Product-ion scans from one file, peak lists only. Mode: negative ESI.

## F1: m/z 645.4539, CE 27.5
645.4534,999
373.2020,532
247.0974,96
315.1603,90
303.1601,84
371.2226,82
293.1396,74
235.0978,68
374.2053,63
125.0609,42
302.1523,39
385.2422,32
137.0975,25
249.1131,21
231.1026,20
372.2287,20
429.2275,20
271.1703,17
261.1134,16

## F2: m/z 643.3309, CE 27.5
643.3311,999
436.1552,229
217.0527,70
407.1131,52
421.1307,52
449.1633,49
211.1339,45
435.1480,45
217.0865,43
394.1073,32
557.2574,31
212.1373,30
501.1946,28
365.1057,26
437.1592,24
408.1664,23
447.1467,23
231.1028,22
393.0959,21
197.1185,19
61.9883,16
468.1454,16

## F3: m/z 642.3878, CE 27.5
61.9883,999

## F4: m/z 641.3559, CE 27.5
211.1340,999
212.1375,66
447.2236,63
183.1391,62
253.0928,33

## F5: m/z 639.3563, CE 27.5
429.2647,999
209.0820,902
221.0821,610
443.2804,251
195.0665,216
165.0923,190
235.0974,187
639.3551,177
222.0888,145
430.2689,139
151.0770,60
444.2822,53
151.0408,47
210.0851,46
236.1039,42
207.0669,39
81.0346,38
180.0431,36
111.0453,33

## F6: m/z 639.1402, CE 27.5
120.9967,999
191.0563,625
119.0504,361
353.0876,95
285.0437,94
163.0403,73
85.0296,38

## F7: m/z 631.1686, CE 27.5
259.0247,999
260.0283,69
215.0353,55

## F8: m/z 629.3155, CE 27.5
629.3156,999
422.1394,274
407.1159,76
217.0525,64
435.1470,60
421.1325,57
203.0716,53
394.1472,52
543.2410,39
423.1434,32
365.1050,30
393.1428,30
379.1223,27
433.1318,23
217.0860,22
454.1311,22
393.0894,18
487.1777,17
211.1342,16
545.2196,16
189.0921,15
560.2440,15

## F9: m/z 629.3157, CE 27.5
629.3155,999
422.1390,168
489.1949,91
503.2102,64
407.1158,51
433.1311,51
217.0528,48
203.0717,47
421.1314,43
61.9883,35
435.1472,33
211.1336,31
327.0872,27
560.2420,27
271.1341,26
394.1479,24
490.1976,21
545.2161,19
365.1059,18
217.0867,17
423.1411,17
191.0560,16

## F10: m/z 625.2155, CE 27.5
173.0820,999
111.0817,393
335.1347,139
289.0721,43
174.0856,42
191.0564,40
197.0818,37
83.0504,33

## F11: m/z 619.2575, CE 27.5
459.1826,999
533.2189,928
619.2578,853
518.1958,451
534.2224,186
460.1871,172
473.1978,157
416.1645,125
532.2117,87
519.1998,84
587.2321,69
78.9591,65
474.2063,64
255.2322,53
152.9957,38
503.1743,35
415.1565,33

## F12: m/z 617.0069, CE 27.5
59.0138,999
217.0030,844
317.0041,566
159.0151,565
556.9842,373
174.9926,369
374.9925,313
474.9930,310
301.0266,251
332.9820,217
201.0257,118
557.9868,97
117.0047,93
318.0059,64
459.0168,63
132.9823,61
160.0164,61
274.9935,57
359.0144,54
302.0282,52
475.9975,49
290.9731,41

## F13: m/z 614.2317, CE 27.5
61.9883,999

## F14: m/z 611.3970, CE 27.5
235.0976,999
611.3969,362
236.1045,262
374.2100,219
180.0430,98
151.0404,79
375.2155,46
125.0611,41
373.2035,36
593.3847,35
249.1130,34

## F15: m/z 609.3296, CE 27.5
609.3297,999
221.0820,579
235.0976,245
429.2646,161
222.0881,97
361.2019,58
207.0663,47
151.0405,38
208.0739,30
59.0139,28
291.1600,28
319.1553,28
71.0139,26
111.0454,26
430.2691,24
305.1746,21
203.0717,19
236.1001,19
61.9883,18

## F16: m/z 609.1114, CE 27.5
88.9882,999
60.9931,164

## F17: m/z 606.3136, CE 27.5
61.9883,999

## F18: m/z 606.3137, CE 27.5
61.9883,999

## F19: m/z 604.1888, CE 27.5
61.9883,999

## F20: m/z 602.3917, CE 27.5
61.9883,999

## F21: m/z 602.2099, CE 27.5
61.9883,999

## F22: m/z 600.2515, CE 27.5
61.9883,999

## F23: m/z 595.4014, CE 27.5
595.4008,999
235.0977,579
236.1046,161
180.0433,57
221.0819,57
151.0401,53
249.1135,38
125.0607,36
222.0901,27
247.0979,27
179.0350,19

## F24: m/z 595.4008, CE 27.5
595.4008,999
235.0976,628
236.1047,169
151.0402,58
180.0431,55
221.0819,51
247.0979,49
125.0610,33
222.0895,28
249.1126,26
217.0872,23
289.1441,23

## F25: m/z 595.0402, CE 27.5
116.9288,999
99.9260,90
117.0196,57
117.9289,54

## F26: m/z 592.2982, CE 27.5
61.9883,999

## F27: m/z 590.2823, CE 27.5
61.9883,999

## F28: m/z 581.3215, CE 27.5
61.9883,999

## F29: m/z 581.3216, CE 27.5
61.9883,999
88.9882,33

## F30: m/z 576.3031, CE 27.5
61.9883,999

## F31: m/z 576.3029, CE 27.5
61.9883,999

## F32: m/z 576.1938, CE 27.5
192.0793,999
207.1027,966
369.1555,433
61.9883,353
411.1660,134
57.0345,126
149.0246,112
193.0828,71
513.1984,71
208.1061,70
370.1582,66
137.0246,56
101.0246,35

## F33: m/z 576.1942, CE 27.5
61.9883,999

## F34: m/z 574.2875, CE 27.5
61.9883,999

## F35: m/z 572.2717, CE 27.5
61.9883,999

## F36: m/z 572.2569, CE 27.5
61.9883,999

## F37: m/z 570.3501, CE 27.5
61.9883,999

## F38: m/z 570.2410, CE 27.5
61.9883,999

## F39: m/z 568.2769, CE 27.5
61.9883,999

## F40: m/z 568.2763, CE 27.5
61.9883,999
360.1899,52

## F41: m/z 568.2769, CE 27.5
61.9883,999

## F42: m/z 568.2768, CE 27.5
61.9883,999

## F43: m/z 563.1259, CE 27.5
191.0562,999
353.0877,209
192.0597,51
85.0295,49

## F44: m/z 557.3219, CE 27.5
61.9883,999

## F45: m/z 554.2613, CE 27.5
61.9883,999

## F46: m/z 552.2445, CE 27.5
61.9883,999

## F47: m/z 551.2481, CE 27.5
61.9883,999
88.9882,620
60.9931,84

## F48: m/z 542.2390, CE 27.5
61.9883,999

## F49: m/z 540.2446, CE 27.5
61.9883,999

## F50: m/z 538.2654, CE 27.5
61.9883,999

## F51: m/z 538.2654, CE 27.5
61.9883,999

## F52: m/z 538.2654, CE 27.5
61.9883,999

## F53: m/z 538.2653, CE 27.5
61.9883,999

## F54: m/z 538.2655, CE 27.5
61.9884,999

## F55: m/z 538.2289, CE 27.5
61.9883,999

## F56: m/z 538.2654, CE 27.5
61.9883,999

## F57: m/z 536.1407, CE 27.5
61.9883,999

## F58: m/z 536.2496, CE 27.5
61.9883,999

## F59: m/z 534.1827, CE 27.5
61.9883,999

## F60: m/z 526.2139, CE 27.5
61.9883,999

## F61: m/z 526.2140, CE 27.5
61.9883,999
233.0819,56

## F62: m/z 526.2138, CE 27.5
61.9883,999

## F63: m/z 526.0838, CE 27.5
463.0881,999
301.0353,681
61.9883,492
151.0039,396
178.9987,175
464.0919,148
300.0275,115
107.0140,72
302.0386,68
121.0297,62
271.0250,33
445.0778,32
65.0032,31

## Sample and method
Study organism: Hypericum longistylum
MS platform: Q Exactive
Data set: Reference metabolome of Hypericum longistylum, several tissues, redundant spectra removed
